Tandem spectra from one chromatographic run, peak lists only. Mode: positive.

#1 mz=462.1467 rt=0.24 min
strong (>30%): 445.150
medium (5-30%): 308.309 401.925 431.845 443.924
weak (<5%): 156.025 270.914 293.969 319.067 343.661 379.850 390.079 399.229 417.364

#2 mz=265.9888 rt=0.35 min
strong (>30%): 249.183
medium (5-30%): 69.079 109.091 125.162 154.913 185.230 206.967 208.149 221.116 223.844 225.081 230.845 232.135 250.081

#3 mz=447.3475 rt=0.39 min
strong (>30%): 141.032 289.146 430.438 431.207
medium (5-30%): 85.050 108.966 307.181 352.104 402.956 411.874 421.081 428.483 429.181 431.927

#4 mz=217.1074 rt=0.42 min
strong (>30%): 173.040 199.227
medium (5-30%): 83.072 87.072 111.013 128.998 129.956 155.103 157.108 175.991
weak (<5%): 58.925 156.187 175.208 185.112

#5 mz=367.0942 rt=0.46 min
strong (>30%): 309.006 340.157
medium (5-30%): 282.897 284.901 308.128 323.019 328.920 339.064 349.017 350.266
weak (<5%): 97.067 268.870 282.178 295.028

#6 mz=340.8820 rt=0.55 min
strong (>30%): 128.953
medium (5-30%): 164.921 234.918 340.885
weak (<5%): 101.007 108.094 119.002 184.945 239.088 299.345

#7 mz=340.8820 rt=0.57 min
strong (>30%): 123.041 296.921 322.822
medium (5-30%): 101.087 161.088 209.152 240.948 266.090 267.164 295.109 297.871 314.956 318.102 325.065

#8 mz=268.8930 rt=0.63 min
strong (>30%): 210.219 233.245 251.225
medium (5-30%): 81.095 106.976 123.101 126.980 128.915 135.160 169.098 209.152 226.189 227.079 250.163

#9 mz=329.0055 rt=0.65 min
strong (>30%): 250.964 253.021
medium (5-30%): 98.995 173.043 174.942 189.209 209.136 252.057 271.181 285.831 311.164
weak (<5%): 244.961 268.024 312.258

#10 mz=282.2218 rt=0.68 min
strong (>30%): 225.054 241.837 264.241 265.183
medium (5-30%): 129.140 135.143 154.044 196.973 206.043 212.079 221.891 223.209 224.205 236.284

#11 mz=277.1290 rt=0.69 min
strong (>30%): 171.142 203.061 216.989 259.036 260.105
medium (5-30%): 146.139 149.028 175.110 196.966 219.217 221.225 239.011 241.065 247.005

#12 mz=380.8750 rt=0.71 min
strong (>30%): 336.797 362.809 363.778
medium (5-30%): 145.033 191.113 208.963 221.056 222.109 264.944 295.240 317.246 321.096 353.350 359.228

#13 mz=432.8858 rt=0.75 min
strong (>30%): 320.978 322.916 415.041
medium (5-30%): 98.929 127.154 208.957 300.987 318.906 322.222 345.047 372.979 388.989 391.083 416.089

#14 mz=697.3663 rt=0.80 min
strong (>30%): 323.389 678.951 680.069
medium (5-30%): 255.048 339.918 387.216 599.673 613.108 637.111 639.530 643.698 652.989 659.831 689.650

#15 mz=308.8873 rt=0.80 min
strong (>30%): 161.146 169.012 205.225 249.023 263.047 273.341 290.064 292.127
medium (5-30%): 101.072 177.139 183.215 211.055 235.117 272.710

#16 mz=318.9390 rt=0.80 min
strong (>30%): 301.109
medium (5-30%): 156.145 182.873 202.081 226.106 258.835 274.030 275.126 290.139 302.017
weak (<5%): 89.049 123.115 235.031 278.103

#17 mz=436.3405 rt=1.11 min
strong (>30%): 391.355
medium (5-30%): 211.913 246.238 306.798 323.317 323.986 350.899 355.225 361.205 376.900 392.173 392.952 396.170 427.737

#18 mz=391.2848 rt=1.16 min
strong (>30%): 148.972 279.098
medium (5-30%): 71.024 113.057 166.995 261.027 374.095
weak (<5%): 302.947 307.218 321.036 327.330 331.190 347.888 373.150

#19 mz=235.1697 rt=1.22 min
strong (>30%): 128.900 179.155 217.245
medium (5-30%): 57.045 113.087 130.058 137.935 161.199 177.157 180.123 191.920 193.119 193.960 217.954

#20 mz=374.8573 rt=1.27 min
strong (>30%): 270.270 357.086
medium (5-30%): 128.976 263.055 274.256 291.248 292.882 298.152 311.878 329.219 338.981 345.095 347.261 366.401

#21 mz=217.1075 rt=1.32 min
strong (>30%): 155.056 173.090 199.140
medium (5-30%): 97.105 111.113 135.092 158.064 174.870 176.146 199.935
weak (<5%): 129.171 147.110

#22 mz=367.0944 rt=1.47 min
strong (>30%): 309.067 340.111
medium (5-30%): 293.229 308.203 322.871 349.323
weak (<5%): 248.233 252.305 264.060 264.959 267.057 285.084 304.970 325.010

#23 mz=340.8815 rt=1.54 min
strong (>30%): 280.959 293.033 323.082 325.131
medium (5-30%): 103.097 123.153 137.005 164.920 225.067 239.071 253.236 260.918 267.332 281.963

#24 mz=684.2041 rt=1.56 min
strong (>30%): 429.083
medium (5-30%): 221.150 341.086 355.081 445.217 640.083 641.797
weak (<5%): 281.176 359.002 543.205 555.431 586.697 599.890 626.992

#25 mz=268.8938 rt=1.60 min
strong (>30%): 251.102
medium (5-30%): 127.129 128.953 154.178 178.984 183.143 195.225 223.106 233.286 235.195
weak (<5%): 141.136 212.181 225.221 226.940

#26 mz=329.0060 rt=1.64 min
strong (>30%): 250.920 252.975
medium (5-30%): 176.939 269.134 311.177
weak (<5%): 174.951 197.053 225.818 231.023 266.943 271.019 285.078 302.991 312.008

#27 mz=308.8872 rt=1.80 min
strong (>30%): 249.119 250.857 291.213 292.028
medium (5-30%): 117.041 128.884 175.165 217.226 231.176 232.995 263.133 275.227 281.793 290.321

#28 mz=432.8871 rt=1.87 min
strong (>30%): 321.004 323.015 415.305
medium (5-30%): 128.892 210.262 211.184 289.261 319.060 326.928 361.245 374.963 387.292 414.291 416.293

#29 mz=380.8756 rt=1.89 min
strong (>30%): 362.398 363.363
medium (5-30%): 165.155 204.981 219.251 293.359 295.153 296.108 321.053 322.008 336.911 338.284 347.305 349.271

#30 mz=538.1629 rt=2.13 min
strong (>30%): 505.180 521.168
medium (5-30%): 221.121 280.947 282.304 283.075 467.185 516.254 520.136 523.584 524.360
weak (<5%): 377.303 478.231 494.112

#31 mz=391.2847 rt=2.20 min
strong (>30%): 113.108 148.959 279.156
medium (5-30%): 71.075 167.011 261.203 373.194
weak (<5%): 307.075 331.276 331.913 332.982 335.267 346.992 383.428

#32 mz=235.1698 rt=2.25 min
strong (>30%): 217.231
medium (5-30%): 117.029 121.093 125.086 128.960 180.178 189.109 193.170 206.094 211.964

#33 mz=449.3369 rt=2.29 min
strong (>30%): 289.178 390.155 404.909 431.087 432.047 433.030
medium (5-30%): 141.012 230.925 267.112 364.893 376.875 398.274 405.841 422.858

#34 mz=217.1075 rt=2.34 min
strong (>30%): 155.085 157.089 173.110 199.067
medium (5-30%): 105.041 110.909 116.934 129.087 130.052 134.998 158.015 176.111
weak (<5%): 171.973 189.071

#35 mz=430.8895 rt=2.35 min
strong (>30%): 318.988 320.928
medium (5-30%): 208.988 211.043 322.046 341.075 341.990 343.098 361.059 371.181 387.056 387.795 413.143 422.163

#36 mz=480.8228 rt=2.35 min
strong (>30%): 396.034 420.939 459.063 462.366 463.056
medium (5-30%): 307.007 352.861 390.024 395.119 399.212 423.219 436.727 454.859 461.338

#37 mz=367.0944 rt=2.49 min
strong (>30%): 309.086 340.216
medium (5-30%): 208.975 307.793 322.957 324.866 349.249
weak (<5%): 178.984 233.064 282.121 285.062 285.963 306.792 331.158

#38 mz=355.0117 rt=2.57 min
strong (>30%): 294.954 309.091 337.153
medium (5-30%): 142.986 229.994 248.298 257.076 266.099 285.264 298.221 322.135 323.168 336.126 338.259

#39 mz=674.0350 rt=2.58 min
strong (>30%): 562.167 631.344 655.839
medium (5-30%): 350.361 448.048 460.102 531.309 554.342 564.132 600.136 614.398 625.430 630.494 657.448

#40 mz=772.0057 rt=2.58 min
strong (>30%): 674.174
medium (5-30%): 388.024 404.283 475.791 547.830 652.228 714.696 723.134 728.950 736.307 753.872 762.906
weak (<5%): 426.991 727.735

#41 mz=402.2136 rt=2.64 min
strong (>30%): 202.154 385.329
medium (5-30%): 284.199 384.317
weak (<5%): 123.078 145.041 203.133 272.152 286.227 329.239 356.407 357.147 367.247 383.441

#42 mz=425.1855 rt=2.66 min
strong (>30%): 160.043 335.107
medium (5-30%): 109.038 169.114 176.071 217.063 243.933 247.960 311.984 317.256 367.133

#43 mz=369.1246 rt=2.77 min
strong (>30%): 160.017 160.998 161.967
medium (5-30%): 208.028 209.050 234.035 336.103 337.104
weak (<5%): 113.984 115.970 210.047 232.009 233.028 351.124

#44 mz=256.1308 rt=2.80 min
strong (>30%): 174.149
medium (5-30%): 156.138 256.131
weak (<5%): 98.096 116.107

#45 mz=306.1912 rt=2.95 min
strong (>30%): 174.039
medium (5-30%): 97.064 106.862 115.076 169.086 195.138 209.927 255.878 274.108

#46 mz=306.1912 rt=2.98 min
strong (>30%): 232.219 243.089 261.200 288.354 289.209
medium (5-30%): 70.075 115.077 125.076 143.083 169.073 215.112 242.072 251.074 271.062

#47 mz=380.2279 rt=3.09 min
strong (>30%): 306.233 362.199 363.327
medium (5-30%): 97.005 109.032 112.976 123.046 148.972 171.094 283.175 299.231 317.124 335.260 371.310

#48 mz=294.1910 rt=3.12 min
strong (>30%): 100.977 123.077 181.061 220.113 230.990 276.168
medium (5-30%): 99.056 121.032 130.978 277.143
weak (<5%): 70.982 112.982 199.025 259.171

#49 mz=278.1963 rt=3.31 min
strong (>30%): 191.119 215.060
medium (5-30%): 128.934 188.176 196.019 197.014 207.050 221.072 227.112 243.190 244.183 246.100 260.233 261.260

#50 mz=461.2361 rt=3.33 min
strong (>30%): 123.042 137.057 181.084 195.099 197.079 253.141 255.120 269.136 313.162 329.158 387.199 461.235
medium (5-30%): 183.063 239.126

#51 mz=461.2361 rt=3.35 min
strong (>30%): 180.983 195.029 255.075 269.137 329.179 387.184
medium (5-30%): 122.911 197.087 237.144 239.159 253.169 313.149 327.292 369.214

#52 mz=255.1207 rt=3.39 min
strong (>30%): 122.932 136.965 181.047 195.047
medium (5-30%): 137.946 197.017 237.073
weak (<5%): 167.082 195.906 209.178 219.204 223.035 238.190

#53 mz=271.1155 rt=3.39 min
strong (>30%): 197.079 271.115
medium (5-30%): 123.042 125.021 128.953 137.058 239.087
weak (<5%): 132.987 136.062 139.074 140.143 165.053 181.083 183.064

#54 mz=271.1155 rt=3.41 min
strong (>30%): 197.059
medium (5-30%): 113.037 122.997 124.940 137.045 139.065 171.119 179.080 253.236
weak (<5%): 128.964 181.066 183.046 226.153 239.299

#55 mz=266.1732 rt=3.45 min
strong (>30%): 128.989 209.026 248.268 249.288
medium (5-30%): 107.053 122.014 151.005 153.146 179.133 206.016 219.049 221.198 234.095 252.270

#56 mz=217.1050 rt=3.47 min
strong (>30%): 98.070 155.185 173.040 199.179
medium (5-30%): 95.023 111.078 130.058 143.149 154.113 156.190 157.920 172.189 187.195 200.218

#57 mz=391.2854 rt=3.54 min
strong (>30%): 148.978 279.151
medium (5-30%): 71.038 113.061 167.026 261.232
weak (<5%): 262.948 278.026 288.179 306.991 332.355 351.207 373.277 374.265

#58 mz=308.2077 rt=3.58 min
strong (>30%): 248.188 263.152 290.149 291.919
medium (5-30%): 101.079 115.121 123.110 128.930 162.196 234.184 264.014 271.938 273.164 291.097

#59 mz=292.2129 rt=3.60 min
strong (>30%): 229.230 247.074
medium (5-30%): 149.975 185.166 189.125 232.192 248.139 249.944 264.310 266.168 275.306
weak (<5%): 120.033 194.131 267.901

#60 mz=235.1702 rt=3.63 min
strong (>30%): 179.031 217.125 219.113
medium (5-30%): 95.092 97.134 134.993 175.097 199.015 207.197
weak (<5%): 129.028 153.147 189.115 217.987 219.773

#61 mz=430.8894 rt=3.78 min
strong (>30%): 318.891 320.938 413.330
medium (5-30%): 208.989 327.355 342.284 343.057 351.350 367.285 371.351 385.265 386.339 414.413 421.861

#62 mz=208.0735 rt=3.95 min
strong (>30%): 126.051 180.132
medium (5-30%): 152.201 175.971 190.219
weak (<5%): 68.055 127.049 134.032 148.144 162.141 164.012 165.111 166.187 191.148

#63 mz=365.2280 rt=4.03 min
strong (>30%): 347.279
medium (5-30%): 101.069 113.018 115.120 170.127 184.169 249.121 252.177 291.272 302.229 307.218 320.970 330.304 348.196

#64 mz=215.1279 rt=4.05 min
strong (>30%): 96.997 123.023
medium (5-30%): 74.033 95.086 99.067 115.076 120.997 137.091 139.028 155.065 157.041 163.115 181.174 197.027

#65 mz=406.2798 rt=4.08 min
strong (>30%): 100.044 304.154 398.269
medium (5-30%): 187.143 289.211 291.140 303.291 309.295 325.171 343.187 388.368 389.184
weak (<5%): 305.200 361.239

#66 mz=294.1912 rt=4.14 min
strong (>30%): 100.971 123.072 181.178 231.038 276.190
medium (5-30%): 99.045 121.152 131.148 213.205 220.172 236.215 237.165 249.234 277.228

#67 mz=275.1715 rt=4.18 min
strong (>30%): 257.197 258.118
medium (5-30%): 144.096 168.994 173.081 215.161 229.183 240.119 243.215
weak (<5%): 96.959 140.069 191.141 230.190 233.177

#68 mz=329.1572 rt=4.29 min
strong (>30%): 197.048 255.083
medium (5-30%): 122.961 136.952 181.029 183.019 195.065 239.101 253.055 269.203
weak (<5%): 137.983 164.997 237.119 311.216

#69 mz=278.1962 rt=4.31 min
strong (>30%): 215.174
medium (5-30%): 174.147 181.042 192.225 243.097 260.121 261.150
weak (<5%): 113.012 115.044 123.062 157.054 205.156 220.043 227.178

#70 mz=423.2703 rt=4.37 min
strong (>30%): 405.283
medium (5-30%): 137.151 154.122 258.251 301.322 302.289 341.191 342.174 347.320 359.991 365.331 378.297 406.312 414.965

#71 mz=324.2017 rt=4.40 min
strong (>30%): 138.100 140.128 152.101 173.123 237.178 249.218 251.145 266.158 267.247 279.219 289.206 306.227 307.234
medium (5-30%): 169.162

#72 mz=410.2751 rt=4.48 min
strong (>30%): 97.004 123.026 141.031 329.197 347.196 392.228
medium (5-30%): 95.083 99.093 115.022 137.032 156.992 215.139 295.293 365.276

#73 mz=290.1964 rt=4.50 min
strong (>30%): 127.010 185.023 227.076 245.202 272.182 273.106
medium (5-30%): 113.034 125.094 171.008 183.111 209.125 216.061 255.193 275.164

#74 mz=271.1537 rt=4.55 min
strong (>30%): 113.056 139.110 169.993 171.032 197.149 239.091 253.219
medium (5-30%): 123.119 137.003 165.116 181.117 183.204 211.181 254.197

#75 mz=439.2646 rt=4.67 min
strong (>30%): 363.199 365.192 381.278 421.364
medium (5-30%): 253.313 256.151 265.170 277.341 327.062 339.141 351.216 379.342 383.302 396.125

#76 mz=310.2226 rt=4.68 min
strong (>30%): 118.001 132.104 138.128 141.016 145.943 170.207 221.116 222.257 273.215 274.124

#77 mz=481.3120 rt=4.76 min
strong (>30%): 157.022 369.224 387.346 405.322 423.400 463.295
medium (5-30%): 123.055 181.137 215.141 353.312 361.146 404.498 421.169 436.347

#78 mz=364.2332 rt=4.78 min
strong (>30%): 113.078 123.067 290.275 301.212 319.315 346.210
medium (5-30%): 97.054 115.090 125.047 141.148 276.319 283.104 285.248 347.321

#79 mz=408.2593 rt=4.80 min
strong (>30%): 345.166 390.258
medium (5-30%): 97.018 99.093 100.977 111.069 112.967 123.060 141.065 278.230 311.304 327.182 363.295 391.273

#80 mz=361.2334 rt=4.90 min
strong (>30%): 197.116 213.133 229.094 255.141 269.181 273.169 287.106 316.255 343.311
medium (5-30%): 137.034 271.116 298.268 301.199 329.234

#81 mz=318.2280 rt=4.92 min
strong (>30%): 255.117
medium (5-30%): 95.103 96.984 99.069 102.106 123.041 137.090 157.012 179.162 215.035 273.063 283.120 300.249 301.164

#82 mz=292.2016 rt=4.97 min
strong (>30%): 209.106 274.145 275.137
medium (5-30%): 111.062 113.109 218.140 229.233 232.250 233.094 234.106 247.171 248.044 257.128 260.176

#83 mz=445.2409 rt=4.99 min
strong (>30%): 195.048 253.137 311.192 313.204 371.218 429.139
medium (5-30%): 137.025 180.999 197.087 239.161 255.164 297.235 329.257 385.395

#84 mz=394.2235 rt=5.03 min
strong (>30%): 377.220
medium (5-30%): 209.070 376.335
weak (<5%): 191.104 331.224 349.207 374.955

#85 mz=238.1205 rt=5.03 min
strong (>30%): 156.138 238.120
medium (5-30%): 98.096 180.079

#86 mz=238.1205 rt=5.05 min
strong (>30%): 156.073
medium (5-30%): 180.021 220.065
weak (<5%): 178.182 179.152 192.134 221.118

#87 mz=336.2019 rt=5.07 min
strong (>30%): 262.271 273.154 318.256
medium (5-30%): 97.105 99.043 113.088 115.073 123.125 137.092 139.091 141.147 245.118 276.323 319.224

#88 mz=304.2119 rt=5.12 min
strong (>30%): 259.170 287.176
medium (5-30%): 99.071 113.104 139.110 185.174 223.239 241.239 258.214 269.220 286.256
weak (<5%): 123.058 169.051 257.257

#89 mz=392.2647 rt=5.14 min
strong (>30%): 98.973 112.978 122.992 295.288 329.211 374.272
medium (5-30%): 97.033 148.923 279.245 280.138 311.265 318.277 347.246 357.312

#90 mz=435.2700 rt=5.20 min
strong (>30%): 322.869 351.170 372.325 389.283 390.194 417.339
medium (5-30%): 153.093 170.965 315.210 321.071 324.915 334.211 375.119 418.276

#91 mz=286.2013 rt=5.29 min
strong (>30%): 169.165 251.184 268.251 269.157
medium (5-30%): 113.053 123.034 139.006 155.046 211.082 223.230 240.255 241.139 254.220 255.195

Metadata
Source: Homo sapiens
MS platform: LTQ Orbitrap Velos
Preparation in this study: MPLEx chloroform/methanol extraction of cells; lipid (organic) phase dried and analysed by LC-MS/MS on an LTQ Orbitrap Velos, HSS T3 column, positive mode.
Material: primary lung fibroblasts
Treatment: mock infection (no virus)
Method: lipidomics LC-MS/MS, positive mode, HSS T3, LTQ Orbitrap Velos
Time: 48 h
Data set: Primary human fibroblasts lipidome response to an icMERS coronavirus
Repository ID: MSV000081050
